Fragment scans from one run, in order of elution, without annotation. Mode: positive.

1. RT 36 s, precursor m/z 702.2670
m/z 127.0396  2, 145.0491  9, 163.0597  24, 200.0420  2, 263.0620  3, 272.0647  5, 281.0703  6, 325.1157  12, 344.0816  3, 353.0913  13, 362.0969  100, 363.0988  8, 365.1053  13, 533.1528  2.

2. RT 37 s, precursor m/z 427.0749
m/z 165.0059  10, 170.9938  16, 177.0105  13, 189.0053  12, 194.9956  10, 201.0064  14, 208.0238  9, 213.0034  10, 219.0221  19, 237.0270  32, 261.0273  69, 279.0375  100, 280.0429  13, 281.0414  11.

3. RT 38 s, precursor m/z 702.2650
m/z 145.0491  10, 163.0597  19, 263.0555  6, 272.0653  9, 281.0710  6, 321.0471  2, 325.1125  9, 343.1216  3, 344.0871  3, 353.0917  13, 354.0948  2, 362.0956  100, 363.1013  7, 365.1048  12.

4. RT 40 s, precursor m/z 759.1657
m/z 261.0286  14, 279.0401  37, 281.0389  10, 321.0503  58, 322.0481  10, 365.1011  14, 417.0489  31, 418.0559  12, 435.0624  25, 437.0544  11, 483.0999  100, 484.1021  20, 603.1454  45, 604.1431  17.

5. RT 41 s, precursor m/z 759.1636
m/z 261.0244  23, 279.0401  42, 321.0504  100, 322.0561  12, 362.1029  10, 393.0747  8, 417.0487  25, 419.0417  9, 435.0603  57, 437.0498  12, 441.0954  10, 483.1037  100, 484.1058  12, 603.1432  46.

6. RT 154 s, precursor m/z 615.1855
m/z 237.0395  2, 279.0907  2, 301.0745  17, 323.0470  2, 337.1056  100, 337.1647  2, 338.1089  22, 339.1028  2, 396.0271  2, 441.9807  2, 452.9514  2, 454.3410  2, 474.4084  2, 474.8377  2.

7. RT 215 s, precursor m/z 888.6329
m/z 120.0795  22, 183.1488  49, 189.1226  6, 191.1173  28, 211.1440  34, 219.1151  12, 258.1422  6, 286.1749  100, 287.1802  9, 385.2428  11, 471.2320  6, 505.2544  6, 765.3589  6, 855.1413  6.

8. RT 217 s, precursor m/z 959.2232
m/z 183.1484  21, 184.1530  8, 189.1243  7, 211.1431  19, 212.1441  3, 286.1761  100, 286.2343  3, 287.1818  19, 310.2119  3, 385.2440  7, 825.8844  3, 858.4080  6, 858.6489  3, 858.8954  6.

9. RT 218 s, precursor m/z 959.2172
m/z 86.0956  5, 183.1474  24, 184.1526  6, 189.1259  9, 211.1433  26, 212.1439  5, 286.1759  100, 287.1786  21, 302.1675  4, 385.2459  5, 801.3703  3, 858.4061  5, 858.9023  12, 888.1720  6.

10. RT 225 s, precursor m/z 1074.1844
m/z 183.1509  30, 189.1266  16, 211.1416  23, 244.0873  9, 286.1748  100, 287.1779  26, 288.1772  9, 809.0124  6, 828.9092  6, 851.3137  7, 939.7581  6, 940.7923  7, 973.4698  6, 979.1309  8.

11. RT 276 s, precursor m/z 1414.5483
m/z 183.1504  66, 185.1640  27, 211.1431  44, 213.1595  48, 226.1183  22, 310.2136  100, 311.2149  19, 354.1765  27, 395.3019  23, 423.2960  38, 453.2486  39, 552.3132  45, 1362.0237  18, 1414.5538  62.

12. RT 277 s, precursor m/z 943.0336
m/z 169.1330  47, 183.1487  87, 185.1638  99, 205.1172  57, 211.1435  70, 213.1591  100, 226.1192  47, 310.2162  53, 325.1876  40, 354.1760  77, 453.2461  95, 552.3132  39, 663.3722  53, 862.4750  55.

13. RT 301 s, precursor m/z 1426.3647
m/z 211.1439  26, 226.1171  100, 227.1207  30, 323.1680  20, 327.1622  29, 354.1725  16, 358.1843  16, 436.2543  60, 440.2477  24, 470.2518  17, 493.2837  20, 511.2856  25, 624.3676  33, 721.4285  23.

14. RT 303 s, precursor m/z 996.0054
m/z 115.0860  16, 136.0756  19, 169.1308  20, 183.1481  47, 198.1233  27, 211.1437  45, 226.1177  100, 227.1193  15, 245.1281  16, 282.1781  16, 323.1694  25, 354.1783  18, 436.2551  28, 453.2404  19.

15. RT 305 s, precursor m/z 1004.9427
m/z 120.0798  19, 183.1497  47, 211.1443  46, 217.1328  18, 226.1187  100, 245.1274  16, 268.1673  17, 282.1796  21, 323.1712  21, 327.1674  17, 354.1774  26, 436.2600  16, 453.2494  19, 624.3710  19.

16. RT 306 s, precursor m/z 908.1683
m/z 101.0721  15, 169.1332  22, 183.1484  52, 198.1255  14, 211.1445  44, 226.1177  100, 226.1524  17, 227.1202  16, 245.1305  18, 323.1714  14, 340.1588  17, 342.1815  15, 354.1769  14, 453.2438  20.

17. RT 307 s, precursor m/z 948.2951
m/z 129.1003  21, 136.0741  24, 169.1353  26, 183.1485  42, 198.1250  27, 211.1449  64, 226.1181  100, 226.1554  25, 227.1033  23, 245.1285  20, 323.1687  21, 339.1983  21, 436.2516  29, 453.2417  21.

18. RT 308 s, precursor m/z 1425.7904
m/z 136.0779  17, 183.1448  17, 197.1272  19, 211.1456  27, 226.1174  100, 309.1544  18, 323.1714  17, 408.2563  24, 436.2542  63, 598.2963  17, 624.3710  36, 697.3635  21, 946.5394  19, 1354.7682  17.

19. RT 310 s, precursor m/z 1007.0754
m/z 110.0715  23, 183.1484  33, 198.1231  33, 211.1447  34, 217.1358  19, 226.1189  100, 323.1775  22, 339.1956  16, 340.1592  26, 365.1923  21, 410.2422  17, 436.2622  21, 453.2437  18, 624.3729  20.

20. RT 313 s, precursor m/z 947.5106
m/z 115.0861  28, 120.0834  17, 136.0727  17, 198.1263  30, 199.1041  17, 211.1429  40, 217.1322  26, 226.1191  100, 226.1500  17, 323.1657  29, 339.2001  18, 436.2561  26, 453.2471  22, 545.3127  22.

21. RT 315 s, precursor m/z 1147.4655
m/z 155.1162  28, 183.1500  57, 197.1317  25, 203.1200  39, 211.1430  55, 226.1174  100, 252.1119  27, 339.1998  30, 436.2547  34, 452.2834  30, 470.2438  36, 624.3737  33, 1143.6510  27, 1144.6534  27.

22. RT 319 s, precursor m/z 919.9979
m/z 115.0871  22, 169.0992  19, 183.1478  78, 198.1246  32, 211.1458  59, 226.1187  100, 226.1530  19, 227.1163  20, 261.1280  18, 268.1655  31, 323.1731  23, 354.1765  33, 566.3212  20, 624.3682  20.

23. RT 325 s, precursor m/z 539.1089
m/z 132.0178  7, 239.0700  6, 271.1068  7, 298.9334  6, 303.9885  6, 319.8003  7, 321.9496  6, 365.9315  6, 406.0934  7, 417.0827  6, 450.0857  8, 454.9818  9, 480.0912  9, 539.1097  100.

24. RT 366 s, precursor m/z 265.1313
m/z 117.0674  2, 145.0143  2, 172.1685  2, 175.0264  2, 179.0207  2, 182.8433  3, 204.0878  2, 211.1016  13, 229.0803  2, 229.1100  20, 247.1220  68, 247.2909  3, 248.1321  6, 265.1318  100.

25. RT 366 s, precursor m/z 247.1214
m/z 82.9840  11, 124.0881  9, 139.0856  8, 152.0231  12, 165.0064  9, 167.0293  10, 168.9768  20, 179.0003  10, 194.0385  12, 211.1025  30, 213.1329  10, 214.0430  10, 229.1077  46, 247.1219  100.

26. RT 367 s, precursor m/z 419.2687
m/z 106.0670  1, 175.0614  1, 211.1016  9, 212.1005  1, 229.1099  15, 230.1131  2, 247.1215  45, 248.1242  4, 249.1228  2, 265.1319  100, 266.1360  11, 283.1426  12, 359.0588  1, 401.2530  3.

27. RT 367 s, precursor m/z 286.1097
m/z 131.9721  6, 171.9617  8, 211.1007  19, 227.0865  6, 229.1108  26, 232.1137  6, 241.0483  6, 247.1192  73, 248.1221  15, 259.0809  5, 265.1324  100, 266.1385  32, 267.1353  6, 283.1400  15.

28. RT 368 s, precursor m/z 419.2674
m/z 207.0533  2, 211.1002  9, 229.1115  13, 230.1124  2, 247.1219  46, 248.1235  8, 251.0060  2, 265.0570  2, 265.1313  100, 266.1353  5, 268.9337  2, 283.1415  10, 383.0265  2, 419.2699  5.

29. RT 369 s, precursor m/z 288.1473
m/z 137.0091  5, 146.9949  4, 178.9409  4, 211.1030  13, 212.0628  5, 225.0589  7, 229.1116  21, 230.1358  4, 231.1599  4, 247.1225  67, 248.1272  7, 265.1310  100, 266.1331  6, 283.1413  18.

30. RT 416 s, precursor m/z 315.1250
m/z 105.0336  27, 105.0680  9, 106.0370  5, 119.9573  6, 149.0597  52, 150.0629  7, 191.1828  5, 209.0733  7, 239.1313  22, 257.1418  19, 275.1512  100, 276.1540  9, 291.1284  10, 293.1613  44.

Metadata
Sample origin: Homo sapiens
Instrument: maXis
Run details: method: positive ESI, C18 RP-UPLC, maXis Impact, 5 uL injection; clinical group: healthy; material: breast milk; extract: methanol-water (4:1)
Keywords: breast milk, GNPS, SEED CMI
MassIVE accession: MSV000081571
